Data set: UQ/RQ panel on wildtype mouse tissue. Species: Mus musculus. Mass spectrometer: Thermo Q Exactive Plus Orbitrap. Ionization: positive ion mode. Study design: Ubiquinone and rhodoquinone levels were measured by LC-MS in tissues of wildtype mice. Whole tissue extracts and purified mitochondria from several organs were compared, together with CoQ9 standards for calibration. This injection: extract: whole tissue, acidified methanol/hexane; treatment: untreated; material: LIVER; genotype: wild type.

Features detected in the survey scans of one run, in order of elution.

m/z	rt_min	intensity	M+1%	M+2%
774.593	0.03	2.4e4	-	-
789.633	0.03	2.3e4	-	-
878.586	0.04	2.3e4	-	-
856.574	0.04	1.8e4	-	-
822.600	0.05	2.4e4	-	-
892.502	0.05	1.9e4	-	-
848.477	0.05	2.3e4	62	-
870.551	0.05	2.1e4	-	-
942.487	0.06	3.4e4	-	-
898.513	0.06	1.7e4	-	-
763.602	0.06	2.7e4	-	-
861.522	0.06	2.6e4	58	-
912.554	0.06	2.2e4	-	-
848.563	0.06	2.7e4	-	-
877.555	0.07	2.5e4	-	-
875.523	0.07	1.9e4	-	-
874.532	0.08	3.3e4	-	-
877.569	0.08	2.4e4	-	-
846.561	0.08	1.9e4	-	-
863.546	0.08	1.8e4	-	-
852.533	0.08	1.7e4	-	-
878.587	0.08	2.6e4	-	-
840.553	0.09	2.0e4	-	-
875.534	0.09	2.4e4	-	-
803.031	0.09	1.7e4	-	-
867.523	0.10	1.7e4	-	-
848.557	0.10	2.2e4	-	-
848.479	0.10	2.7e4	-	-
892.510	0.10	1.7e4	-	-
763.587	0.10	1.7e4	-	-
803.541	0.11	2.0e4	-	-
856.573	0.11	2.2e4	-	-
852.533	0.11	1.7e4	-	-
763.601	0.12	2.5e4	-	-
850.490	0.12	2.2e4	-	-
874.535	0.12	3.1e4	-	-
848.556	0.12	2.9e4	-	-
826.539	0.12	2.6e4	-	-
943.497	0.12	1.9e4	-	-
839.536	0.12	1.7e4	-	-
877.550	0.13	1.8e4	-	-
890.567	0.14	1.7e4	-	-
898.499	0.14	2.0e4	75	-
763.600	0.14	2.5e4	-	-
932.523	0.15	1.7e4	80	-
861.516	0.15	2.7e4	-	-
822.580	0.15	2.7e4	-	-
874.545	0.16	3.5e4	-	-
848.552	0.16	2.6e4	-	-
846.506	0.16	1.7e4	-	-
893.508	0.16	1.6e4	-	-
822.597	0.16	2.6e4	-	-
898.509	0.16	1.9e4	-	-
863.554	0.16	1.7e4	-	-
864.552	0.16	1.6e4	-	-
802.546	0.16	2.3e4	-	-
870.542	0.16	1.7e4	-	-
823.557	0.16	1.6e4	-	-
866.513	0.17	2.0e4	-	-
890.564	0.17	1.7e4	-	-
862.520	0.18	1.6e4	-	-
848.478	0.19	2.5e4	63	-
802.536	0.19	2.4e4	-	-
848.550	0.19	2.4e4	-	-
822.583	0.19	2.4e4	-	-
763.601	0.20	2.7e4	-	-
789.521	0.20	1.7e4	-	-
878.566	0.20	1.7e4	67	-
907.594	0.20	1.8e4	-	-
875.536	0.20	2.2e4	-	-
846.488	0.20	2.1e4	-	-
877.546	0.21	2.6e4	-	-
852.548	0.21	1.6e4	-	-
869.551	0.22	1.8e4	-	-
798.551	0.22	2.2e4	-	-
850.492	0.22	1.8e4	-	-
789.632	0.23	2.6e4	-	-
883.505	0.23	2.2e4	-	-
892.491	0.23	2.3e4	-	-
856.573	0.24	2.2e4	-	-
856.599	0.24	2.5e4	-	-
848.555	0.24	3.2e4	-	-
822.599	0.24	2.9e4	-	-
802.549	0.24	2.1e4	-	-
893.505	0.24	1.7e4	-	-
798.584	0.25	2.5e4	-	-
863.558	0.25	1.8e4	-	-
884.515	0.25	3.5e4	-	-
898.509	0.25	1.8e4	-	-
900.544	0.25	1.7e4	-	-
881.519	0.25	1.8e4	-	-
870.543	0.26	1.9e4	-	-
882.495	0.26	3.6e4	-	-
866.513	0.26	2.1e4	-	-
801.682	0.26	1.7e4	-	-
890.585	0.26	2.6e4	-	-
893.496	0.26	1.6e4	-	-
883.517	0.27	2.5e4	-	-
856.596	0.27	2.5e4	-	-
748.541	0.27	2.1e4	-	-
850.491	0.27	2.1e4	-	-
846.488	0.27	1.7e4	-	-
900.531	0.27	1.7e4	-	-
912.553	0.28	2.0e4	-	-
865.523	0.28	1.7e4	-	-
862.524	0.29	1.8e4	-	-
866.513	0.30	2.4e4	-	-
943.494	0.30	1.7e4	-	-
798.587	0.30	2.8e4	-	-
874.542	0.31	3.3e4	-	-
892.482	0.31	2.3e4	-	-
817.549	0.31	1.6e4	-	-
802.534	0.31	2.1e4	-	-
839.544	0.31	1.9e4	-	-
878.560	0.31	1.6e4	-	-
748.540	0.32	2.1e4	-	-
893.493	0.32	1.6e4	-	-
856.589	0.32	2.8e4	-	-
803.032	0.32	1.9e4	-	-
877.550	0.33	2.6e4	-	-
908.523	0.33	2.0e4	-	-
850.482	0.33	1.7e4	-	-
892.488	0.34	2.6e4	-	-
823.553	0.34	1.8e4	-	-
882.489	0.34	2.9e4	-	-
856.595	0.35	2.5e4	-	-
943.502	0.35	1.7e4	-	-
863.547	0.35	1.6e4	-	-
867.522	0.36	1.9e4	-	-
802.537	0.36	2.7e4	-	-
789.636	0.36	2.6e4	-	-
850.495	0.36	1.8e4	-	-
861.522	0.37	3.1e4	-	-
848.552	0.37	2.6e4	-	-
908.511	0.37	2.4e4	-	-
890.584	0.37	2.2e4	-	-
882.499	0.37	3.3e4	-	-
822.595	0.37	2.4e4	-	-
875.536	0.38	2.1e4	-	-
890.566	0.38	1.9e4	-	-
798.602	0.38	3.3e4	-	-
883.516	0.38	2.6e4	-	-
892.494	0.38	1.9e4	-	-
798.589	0.38	2.5e4	-	-
892.476	0.38	2.3e4	-	-
848.480	0.39	1.9e4	-	-
822.599	0.40	2.9e4	-	-
881.514	0.40	1.7e4	-	-
907.600	0.40	1.7e4	-	-
898.513	0.40	1.6e4	-	-
899.510	0.40	1.6e4	-	-
877.540	0.40	2.6e4	-	-
763.591	0.41	2.4e4	-	-
862.521	0.41	2.2e4	-	-
839.542	0.41	1.9e4	-	-
868.524	0.41	2.5e4	-	-
852.529	0.42	2.0e4	68	-
881.527	0.43	1.8e4	-	-
882.484	0.43	2.9e4	-	-
892.478	0.43	2.4e4	-	-
927.510	0.43	1.9e4	-	-
802.546	0.44	2.8e4	-	-
870.547	0.44	1.8e4	-	-
860.488	0.44	3.6e4	-	-
917.523	0.44	2.2e4	-	-
827.544	0.44	3.0e4	-	-
748.533	0.44	2.7e4	-	-
917.543	0.45	2.3e4	-	-
900.540	0.45	1.9e4	-	-
942.506	0.45	2.2e4	-	-
600.508	0.45	2.7e4	-	-
728.552	0.45	1.8e4	-	-
877.555	0.45	3.0e4	81	-
857.579	0.45	2.6e4	-	-
880.571	0.45	2.2e4	-	-
721.558	0.45	1.8e4	-	-
665.458	0.45	1.7e4	-	-
706.536	0.46	2.5e4	-	-
875.529	0.46	1.6e4	-	-
907.590	0.46	2.3e4	-	-
791.044	0.46	2.1e4	-	-
812.040	0.46	1.7e4	-	-
795.041	0.46	2.7e4	-	-
600.499	0.46	2.7e4	-	-
918.556	0.46	1.8e4	-	-
799.547	0.46	2.4e4	-	-
701.413	0.46	1.6e4	-	-
801.679	0.47	2.8e4	-	-
860.623	0.47	2.5e4	-	-
692.522	0.47	2.2e4	-	-
800.615	0.47	3.6e4	-	-
890.569	0.47	2.6e4	-	-
817.546	0.47	2.1e4	-	-
702.540	0.47	2.0e4	-	-
642.514	0.47	1.7e4	-	-
815.688	0.47	3.5e4	-	-
759.200	0.47	2.8e4	-	-
736.575	0.47	2.6e4	-	-
804.043	0.47	1.9e4	-	-
704.578	0.47	1.6e4	-	-
